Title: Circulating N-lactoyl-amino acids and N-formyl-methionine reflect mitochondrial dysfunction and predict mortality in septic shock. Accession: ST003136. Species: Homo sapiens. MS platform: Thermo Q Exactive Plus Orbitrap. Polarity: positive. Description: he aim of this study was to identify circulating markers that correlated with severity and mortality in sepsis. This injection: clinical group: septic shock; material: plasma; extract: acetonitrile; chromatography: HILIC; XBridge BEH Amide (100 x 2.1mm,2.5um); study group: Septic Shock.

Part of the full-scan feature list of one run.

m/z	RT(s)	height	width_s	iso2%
298.097	120	7.0e4	11	-
366.264	120	6.5e4	19	-
214.090	120	6.0e4	40	-
580.409	120	4.9e4	11	-
125.107	121	9.4e5	6	-
165.066	121	1.5e5	11	-
453.209	121	1.5e5	17	-
349.183	121	1.3e5	13	-
437.235	121	1.2e5	17	-
305.157	121	1.0e5	13	-
416.285	121	9.5e4	12	-
478.329	121	6.9e4	8	-
266.173	121	6.5e4	18	-
481.262	121	6.0e4	12	-
139.032	121	5.7e4	9	-
230.186	122	2.7e5	13	-
186.126	122	2.4e5	12	-
168.123	122	2.2e5	11	-
415.253	122	1.9e5	16	-
171.113	122	1.7e5	13	-
372.259	122	1.2e5	13	-
337.142	122	1.1e5	45	-
256.263	122	7.5e4	40	-
183.186	122	4.9e4	10	-
151.096	124	7.6e5	12	-
258.066	124	2.9e5	13	-
239.077	124	2.1e5	22	-
223.084	124	1.9e5	12	-
335.222	124	1.7e5	22	-
326.709	124	9.1e4	19	-
432.311	124	7.1e4	12	-
401.262	124	5.7e4	22	-
905.594	124	5.7e4	6	-
343.114	124	5.0e4	18	-
97.076	124	4.8e4	81	-
172.072	124	4.7e4	29	-
125.107	125	1.1e6	6	-
608.385	125	1.0e6	21	8
207.110	125	1.0e6	13	-
212.118	125	8.9e5	18	-
143.118	125	5.0e5	13	-
652.411	125	4.1e5	19	12
244.191	125	3.9e5	21	-
199.108	125	2.4e5	12	-
411.094	125	1.5e5	18	-
98.060	125	1.5e5	13	-
173.078	125	1.4e5	11	-
129.052	125	9.9e4	7	-
79.021	125	9.6e4	8	-
167.118	125	7.6e4	11	-
202.144	125	7.1e4	23	-
262.069	125	6.5e4	36	-
572.369	125	5.4e4	11	-
571.358	125	5.3e4	19	-
627.534	125	5.1e4	5	-
214.107	125	5.0e4	23	-
75.055	126	3.6e5	5	-
239.048	126	1.3e5	24	-
185.140	126	9.2e4	10	-
877.804	126	7.6e4	28	-
239.139	126	5.6e4	19	-
104.071	127	6.1e5	5	-
100.076	127	3.9e5	17	-
430.064	127	2.2e5	21	-
97.040	127	9.0e4	36	-
225.049	127	7.0e4	19	-
170.081	127	6.9e4	10	-
250.093	127	6.5e4	11	-
848.769	127	6.3e4	32	-
302.244	127	5.8e4	15	-
228.232	127	5.7e4	52	-
780.456	127	5.3e4	7	-
226.180	128	3.1e5	22	-
173.129	128	1.7e5	13	-
481.348	128	8.7e4	22	-
410.326	128	8.5e4	16	-
341.251	128	7.5e4	24	-
335.724	128	7.3e4	19	-
167.082	128	5.4e4	22	-
75.055	130	7.2e5	6	-
225.061	130	1.7e5	11	-
365.255	130	9.6e4	21	-
155.081	130	8.8e4	24	-
344.107	130	7.9e4	24	-
658.286	130	7.4e4	24	-
198.112	130	6.3e4	18	-
87.044	130	5.7e4	11	-
104.071	131	8.9e5	7	-
123.047	131	2.1e5	11	-
124.897	131	1.1e5	16	-
137.063	131	1.0e5	12	-
115.123	131	1.0e5	13	-
135.047	131	7.4e4	10	-
141.066	131	7.2e4	18	-
243.134	131	6.4e4	47	-
340.094	131	6.1e4	18	-
163.133	131	5.0e4	28	-
546.355	132	1.0e6	28	-
261.065	132	6.6e5	39	-
568.339	132	5.0e5	27	-
307.202	132	4.1e5	18	-
340.248	132	3.1e5	26	-
167.074	132	3.1e5	11	-
342.110	132	2.7e5	24	-
496.310	132	2.6e5	24	-
153.061	132	2.2e5	11	-
194.104	132	2.0e5	11	-
570.356	132	1.7e5	27	-
379.249	132	1.2e5	17	-
126.895	132	9.9e4	16	-
194.092	132	9.9e4	11	-
506.065	132	9.6e4	24	-
110.060	132	7.7e4	12	-
200.128	132	7.0e4	26	-
105.037	132	6.9e4	10	-
153.002	132	6.1e4	10	-
567.324	132	6.0e4	27	-
135.080	132	5.8e4	87	-
384.079	133	2.7e5	21	-
164.074	133	2.5e5	12	-
153.072	133	2.3e5	15	-
357.235	133	2.0e5	17	-
597.287	133	2.0e5	50	-
213.122	133	1.3e5	27	-
696.437	133	1.3e5	23	-
153.058	133	9.8e4	16	-
149.063	133	9.3e4	8	-
548.369	133	8.9e4	24	-
124.083	133	7.4e4	24	-
620.230	133	7.3e4	11	-
496.399	133	6.8e4	15	-
220.060	133	6.7e4	11	-
488.074	133	5.8e4	15	-
176.058	133	5.4e4	20	-
226.107	133	5.3e4	46	-
127.050	133	5.2e4	24	-
317.121	133	4.7e4	12	-
166.086	134	8.2e4	13	-
548.117	134	5.7e4	21	-
130.159	136	6.3e5	15	-
510.355	136	5.9e5	25	-
211.108	136	1.4e5	12	-
496.389	136	9.8e4	23	-
301.285	136	9.4e4	32	-
520.299	136	8.6e4	12	-
212.164	136	7.0e4	17	-
622.228	136	5.7e4	16	-
148.039	136	5.5e4	49	-
438.298	136	5.2e4	21	-
112.076	136	4.8e4	22	-
499.348	137	2.5e5	26	-
154.063	137	2.4e5	15	-
123.092	137	1.2e5	13	-
560.311	137	7.1e4	33	-
478.331	137	6.1e4	12	-
392.287	137	5.3e4	59	-
130.086	138	6.3e5	16	-
991.672	138	2.2e5	19	18
108.044	138	1.1e5	13	-
580.409	138	6.8e4	9	-
125.015	138	6.2e4	25	-
124.076	139	2.2e5	12	-
127.087	139	8.7e4	17	-
246.181	139	7.6e4	12	-
582.423	139	7.2e4	13	-
295.122	139	6.8e4	12	-
153.077	139	5.3e4	7	-
235.080	139	4.8e4	11	-
328.248	140	8.9e5	28	-
554.393	140	4.9e5	11	-
259.176	140	3.7e5	12	-
269.059	140	3.7e5	18	-
508.376	140	3.1e5	24	-
311.069	140	2.7e5	18	-
104.107	140	2.2e5	18	-
578.392	140	1.8e5	11	-
223.105	140	1.7e5	16	-
508.340	140	1.1e5	22	-
251.128	140	1.1e5	21	-
450.051	140	1.0e5	24	-
494.324	142	1.2e6	26	-
542.322	142	1.2e6	21	-
154.050	142	1.2e6	12	-
177.066	142	6.5e5	16	-
558.295	142	2.8e5	9	-
241.093	142	2.5e5	12	-
526.292	142	2.3e5	23	-
500.077	142	2.1e5	27	36
151.061	142	1.9e5	11	-
218.150	142	1.5e5	10	-
162.055	142	1.4e5	14	-
103.039	142	1.4e5	15	-
230.140	142	8.4e4	82	-
574.317	142	8.3e4	23	-
528.337	142	8.0e4	17	-
540.365	142	6.0e4	32	-
121.050	142	5.8e4	14	-
528.309	142	5.5e4	15	-
540.305	142	5.0e4	7	-
465.286	142	4.8e4	9	-
534.295	143	8.3e5	10	6
482.324	143	7.0e5	24	4
502.292	143	6.1e5	24	-
468.308	143	5.2e5	22	-
177.112	143	4.2e5	15	-
482.360	143	4.0e5	23	-
416.316	143	3.9e5	29	-
238.107	143	1.2e5	19	-
348.193	143	1.0e5	21	-
484.312	143	6.6e4	21	-
141.102	143	6.4e4	11	-
326.061	143	6.3e4	18	-
598.290	143	6.0e4	38	-
230.175	143	4.9e4	17	-
478.293	144	1.0e6	26	-
480.309	144	4.8e5	23	-
454.293	144	4.1e5	26	-
338.232	144	3.7e5	23	-
313.085	144	2.4e5	17	-
448.306	144	2.1e5	28	-
546.119	144	1.5e5	28	-
386.290	144	1.5e5	31	-
251.077	144	1.4e5	7	-
194.081	144	1.3e5	12	-
191.022	144	1.3e5	11	-
516.305	144	1.3e5	9	-
102.055	144	1.2e5	17	-
504.307	144	1.0e5	16	-
274.183	144	8.8e4	15	-
384.274	144	8.7e4	31	-
176.071	144	7.4e4	16	-
514.093	144	7.2e4	9	-
524.275	144	6.8e4	12	-
386.083	144	6.6e4	18	-
178.086	144	6.4e4	14	-
371.138	144	6.3e4	18	-
235.174	144	5.9e4	10	-
279.170	144	5.3e4	22	-
603.298	144	5.1e4	6	-
199.094	145	2.4e5	12	-
129.066	145	2.3e5	9	-
142.086	145	2.1e5	9	-
333.051	145	2.0e5	11	-
270.043	145	1.7e5	20	-
335.067	145	1.6e5	12	-
500.275	145	1.5e5	16	-
104.992	145	1.4e5	22	-
112.051	145	1.3e5	9	-
137.046	145	1.1e5	10	-
95.024	145	1.0e5	10	-
148.097	145	1.0e5	10	-
134.081	145	8.2e4	9	-
157.097	145	8.1e4	10	-
476.276	145	7.3e4	20	-
293.186	145	6.4e4	13	-
388.306	145	6.1e4	30	-
147.076	145	6.0e4	11	-
490.291	145	6.0e4	17	-
403.259	145	5.7e4	12	-
277.118	145	5.6e4	20	-
325.118	145	4.7e4	9	-
145.097	147	9.1e5	10	-
182.079	147	3.0e5	11	-
128.071	147	2.1e5	13	-
273.059	147	7.4e4	10	-
292.025	147	6.5e4	21	-
155.118	147	6.0e4	10	-
109.032	148	2.8e5	8	-
129.102	148	7.2e4	10	-
141.004	149	7.2e4	11	-
96.044	150	6.2e5	12	-
203.150	150	9.1e4	9	-
314.225	150	5.7e4	11	-
183.053	152	1.4e5	9	-
162.986	152	7.1e4	10	-
302.233	155	7.4e5	21	-
304.019	155	7.1e5	14	35
336.217	155	2.7e5	21	-
234.043	155	1.0e5	14	-
155.154	155	9.0e4	19	-
85.028	155	8.4e4	15	-
324.045	155	7.7e4	25	-
533.294	155	5.4e4	16	-
111.020	155	5.0e4	10	-
510.354	155	4.9e4	11	-
245.100	155	4.7e4	10	-
312.217	157	9.1e5	22	-
102.066	157	7.2e5	10	-
232.064	157	5.3e5	12	5
254.046	157	9.6e4	12	-
122.069	157	8.9e4	9	-
470.288	157	7.3e4	30	-
140.068	157	6.5e4	22	-
191.017	157	5.6e4	11	-
237.038	158	1.3e5	11	-
90.037	158	1.3e5	12	-
132.048	158	9.7e4	14	-
108.042	158	5.9e4	10	-
152.107	158	5.2e4	11	-
199.083	159	6.6e5	12	-
358.259	159	4.8e5	23	-
221.065	159	3.8e5	12	-
188.014	159	2.6e5	10	-
171.088	159	1.4e5	12	-
113.071	159	1.0e5	14	-
272.186	159	8.2e4	21	-
321.091	159	8.1e4	9	-
174.091	159	6.4e4	11	-
108.048	159	6.3e4	12	-
567.079	159	5.1e4	12	-
195.116	159	5.1e4	12	-
211.119	160	1.3e5	12	-
208.111	160	1.3e5	11	-
180.088	160	7.8e4	14	-
139.050	160	6.5e4	12	-
146.081	162	1.0e6	4	-
167.093	162	6.3e5	14	-
116.071	164	7.2e5	14	-
209.065	164	1.1e5	14	-
310.220	164	5.6e4	22	-
283.052	164	5.3e4	12	-
142.061	165	3.6e5	12	-
533.325	165	2.1e5	31	-
267.077	165	2.0e5	12	-
301.220	165	1.1e5	21	-
184.037	165	1.0e5	10	-
158.081	165	7.6e4	11	-
310.187	165	5.2e4	22	-
432.311	167	1.3e6	34	-
204.134	167	1.3e6	10	-
168.063	167	5.5e5	10	-
199.108	167	4.2e5	14	-
235.119	167	3.0e5	14	-
524.074	167	1.3e5	29	-
245.095	167	1.3e5	12	-
240.159	167	9.5e4	15	-
112.039	167	7.9e4	12	-
101.107	167	7.8e4	11	-
81.033	167	7.2e4	34	-
291.250	167	5.1e4	17	-
512.335	168	3.5e5	27	-
212.103	168	1.5e5	11	-
128.954	168	1.2e5	14	-
84.081	168	1.1e5	12	-
129.102	168	1.1e5	11	-
257.101	168	5.6e4	11	-
495.222	168	4.9e4	33	-
300.217	169	6.6e5	20	-
467.348	169	2.3e5	33	-
271.165	169	2.3e5	28	-
167.074	170	1.4e5	11	-
356.243	170	1.2e5	37	-
189.056	170	7.6e4	11	-
290.230	171	5.9e4	20	-
132.987	173	2.1e5	15	-
234.085	173	1.8e5	12	-
198.062	173	1.7e5	12	-
154.053	173	9.5e4	11	-
192.009	173	9.3e4	7	-
140.082	174	7.0e5	12	-
240.003	174	1.8e5	17	-
176.035	174	1.7e5	7	-
137.071	174	1.2e5	24	-
105.066	174	9.6e4	11	-
135.997	174	9.4e4	12	-
265.116	174	7.2e4	43	-
243.084	174	5.6e4	11	-
309.121	174	5.5e4	23	-
334.137	174	5.4e4	20	-
325.089	174	5.2e4	12	-
224.029	175	8.3e5	17	-
273.095	175	4.9e5	11	-
376.063	175	3.6e5	15	-
534.315	175	1.7e5	12	-
143.082	175	1.3e5	15	-
99.055	175	1.2e5	96	-
288.088	175	8.9e4	20	-
289.070	175	8.3e4	17	-
538.281	175	7.6e4	26	-
780.551	175	7.5e4	15	-
330.098	175	7.0e4	17	-
263.089	175	6.8e4	12	-
174.055	175	6.8e4	13	-
434.317	175	6.3e4	33	-
560.263	175	6.1e4	12	-
202.047	176	1.5e5	12	-
98.919	176	6.3e4	15	-
180.066	178	7.7e5	21	-
269.088	178	7.5e5	11	-
105.034	178	6.7e5	19	-
488.277	178	3.7e5	12	7
190.050	178	3.0e5	23	-
166.072	178	2.6e5	11	-
96.922	178	1.9e5	12	-
232.981	178	1.3e5	15	-
194.085	178	1.2e5	10	-
529.029	178	1.2e5	23	36
484.290	178	1.2e5	17	-
307.044	178	1.1e5	11	-
197.084	178	9.1e4	10	-
